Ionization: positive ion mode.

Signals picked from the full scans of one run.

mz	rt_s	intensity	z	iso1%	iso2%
154.991	467	5.4e1	-	-	-
102.012	471	4.9e1	-	-	-
111.986	471	3.9e1	-	-	-
130.008	474	8.3e1	-	-	-
154.992	476	4.9e1	-	-	-
482.212	477	6.7e1	-	-	-
518.092	478	4.2e1	-	-	-
111.984	479	5.1e1	-	-	-
154.988	479	5.1e1	-	-	-
182.978	485	4.6e1	-	-	-
154.989	490	5.3e1	-	-	-
102.011	492	3.7e1	-	-	-
228.193	493	5.9e1	-	-	-
186.954	495	1.1e2	-	-	-
102.018	496	3.8e1	-	-	-
186.956	503	1.1e2	-	-	-
186.956	506	1.1e2	-	-	-
169.978	508	3.9e1	-	-	-
169.974	512	4.2e1	-	-	-
154.985	513	4.6e1	-	-	-
102.014	516	5.3e1	-	-	-
154.989	517	5.6e1	-	-	-
156.967	523	3.8e1	-	-	-
159.965	525	3.7e1	-	-	-
182.978	528	3.7e1	-	-	-
111.985	533	3.5e1	-	-	-
147.066	535	3.5e1	-	-	-
466.209	535	1.4e2	1	25	-
369.161	535	7.8e1	1	23	-
795.303	535	4.3e1	-	-	-
486.084	536	1.2e2	-	-	-
409.152	536	1.0e2	1	23	-
425.123	536	8.9e1	-	-	-
488.247	536	7.3e1	-	-	-
827.234	536	4.4e1	1	33	-
811.283	536	3.5e1	-	-	-
455.207	537	4.1e1	-	-	-
111.983	540	4.1e1	-	-	-
102.012	541	4.4e1	-	-	-
369.165	542	3.9e1	-	-	-
791.355	544	4.5e1	-	-	-
158.000	545	9.9e1	-	-	-
433.233	547	4.1e1	-	-	-
182.973	547	4.6e1	-	-	-
186.955	548	1.0e2	-	-	-
267.120	548	7.7e1	-	-	-
111.984	549	3.7e1	-	-	-
111.981	551	4.0e1	-	-	-
425.129	552	5.2e1	-	-	-
267.117	553	6.7e1	-	-	-
288.284	554	4.7e1	-	-	-
486.081	555	4.2e1	-	-	-
369.156	555	3.6e1	-	-	-
154.986	556	5.6e1	-	-	-
281.100	556	4.1e1	-	-	-
182.976	557	4.1e1	-	-	-
409.146	558	4.9e1	-	-	-
102.015	559	4.5e1	-	-	-
425.123	560	4.7e1	-	-	-
404.196	562	9.6e1	-	-	-
466.213	562	4.1e1	-	-	-
154.990	563	4.3e1	-	-	-
486.089	565	3.8e1	-	-	-
186.954	566	9.9e1	-	-	-
159.964	570	3.6e1	-	-	-
111.984	571	3.9e1	-	-	-
102.013	572	3.8e1	-	-	-
186.957	576	1.1e2	-	-	-
139.988	581	3.8e1	-	-	-
184.983	582	3.9e1	-	-	-
111.984	585	3.6e1	-	-	-
325.234	591	3.9e1	-	-	-
186.958	592	9.3e1	-	-	-
242.282	592	3.9e1	-	-	-
154.991	594	5.2e1	-	-	-
186.956	596	1.0e2	-	-	-
182.980	598	4.3e1	-	-	-
154.985	600	5.2e1	-	-	-
191.178	601	3.8e1	-	-	-
169.975	601	3.6e1	-	-	-
346.290	602	7.0e1	-	-	-
135.118	602	3.6e1	-	-	-
346.285	602	7.1e1	-	-	-
184.983	604	3.4e1	-	-	-
135.115	606	3.9e1	-	-	-
182.977	609	4.2e1	-	-	-
186.958	609	9.4e1	-	-	-
184.986	611	3.7e1	-	-	-
186.958	616	8.4e1	-	-	-
346.284	620	3.8e1	-	-	-
354.279	621	4.2e1	-	-	-
154.987	622	4.5e1	-	-	-
182.978	624	4.4e1	-	-	-
346.292	624	3.6e1	-	-	-
154.988	626	4.6e1	-	-	-
141.963	627	6.1e1	-	-	-
141.960	631	7.9e1	-	-	-
186.958	635	9.1e1	-	-	-
354.280	639	3.5e1	-	-	-
182.984	641	3.6e1	-	-	-
182.976	648	3.6e1	-	-	-
186.956	651	8.3e1	-	-	-
154.990	653	4.6e1	-	-	-
186.957	659	8.1e1	-	-	-
102.013	660	3.6e1	-	-	-
182.977	661	4.1e1	-	-	-
115.966	664	3.6e1	-	-	-
113.964	665	7.8e1	-	-	-
184.986	665	4.2e1	-	-	-
154.986	668	4.6e1	-	-	-
154.990	673	4.4e1	-	-	-
111.519	675	3.9e1	-	-	-
141.962	677	7.8e1	-	-	-
184.983	677	4.3e1	-	-	-
154.989	679	4.1e1	-	-	-
186.961	680	8.0e1	-	-	-
186.959	682	7.7e1	-	-	-
141.959	683	6.2e1	-	-	-
335.275	687	3.5e1	-	-	-
186.958	690	6.5e1	-	-	-
335.269	690	3.9e1	-	-	-
128.951	695	4.5e1	-	-	-
186.960	698	8.1e1	-	-	-
154.989	700	3.7e1	-	-	-
158.003	700	1.0e2	-	-	-
528.396	701	4.4e1	-	-	-
111.520	701	4.1e1	-	-	-
110.018	704	7.5e1	-	-	-
440.350	706	7.6e1	-	-	-
572.420	709	6.5e1	-	-	-
410.334	709	4.9e1	-	-	-
498.380	709	3.8e1	-	-	-
141.958	709	6.1e1	-	-	-
379.294	709	5.5e1	-	-	-
186.962	710	6.9e1	-	-	-
485.375	710	4.1e1	-	-	-
154.991	710	3.5e1	-	-	-
440.344	712	1.1e2	-	-	-
484.371	712	1.2e2	-	-	-
485.369	712	3.5e1	-	-	-
616.442	714	3.9e1	-	-	-
396.322	715	6.3e1	-	-	-
335.273	715	7.0e1	-	-	-
141.962	715	6.7e1	-	-	-
186.962	715	6.2e1	-	-	-
454.359	716	5.6e1	1	38	-
366.313	717	5.2e1	1	33	-
396.325	718	6.4e1	-	-	-
186.955	720	5.3e1	-	-	-
529.403	720	3.4e1	-	-	-
616.442	722	4.5e1	-	-	-
441.349	722	3.5e1	-	-	-
380.323	722	3.4e1	-	-	-
484.374	722	1.2e2	-	-	-
379.294	722	5.3e1	-	-	-
143.962	722	3.9e1	-	-	-
141.962	723	6.6e1	-	-	-
186.962	726	6.6e1	-	-	-
616.445	726	4.5e1	-	-	-
149.954	726	4.1e1	-	-	-
529.390	726	3.4e1	-	-	-
335.277	726	6.7e1	-	-	-
143.958	726	4.4e1	-	-	-
141.959	728	6.0e1	-	-	-
454.362	728	7.1e1	-	-	-
154.990	729	4.1e1	-	-	-
401.273	729	3.5e1	-	-	-
542.408	729	4.7e1	-	-	-
441.347	731	3.7e1	-	-	-
186.964	733	7.0e1	-	-	-
441.357	733	3.6e1	-	-	-
410.336	733	7.1e1	-	-	-
139.988	733	6.5e1	-	-	-
498.385	734	6.5e1	-	-	-
380.318	734	3.7e1	-	-	-
143.962	734	4.1e1	-	-	-
616.437	736	3.8e1	-	-	-
389.106	736	6.0e1	-	-	-
182.972	736	4.2e1	-	-	-
542.405	736	4.2e1	1	46	-
128.952	736	3.7e1	-	-	-
572.415	737	8.7e1	-	-	-
281.049	737	4.8e1	-	-	-
454.360	738	6.8e1	-	-	-
355.061	738	5.1e1	-	-	-
528.395	739	1.1e2	-	-	-
498.389	739	5.3e1	-	-	-
440.347	739	1.2e2	-	-	-
396.320	739	7.0e1	-	-	-
298.080	739	6.3e1	-	-	-
485.374	739	4.0e1	-	-	-
441.344	739	3.6e1	-	-	-
380.323	739	3.5e1	-	-	-
454.366	740	7.1e1	-	-	-
410.341	741	6.3e1	-	-	-
366.319	741	6.1e1	-	-	-
379.297	741	5.4e1	-	-	-
223.991	741	3.7e1	-	-	-
371.096	742	1.4e2	-	-	-
372.093	742	4.5e1	-	-	-
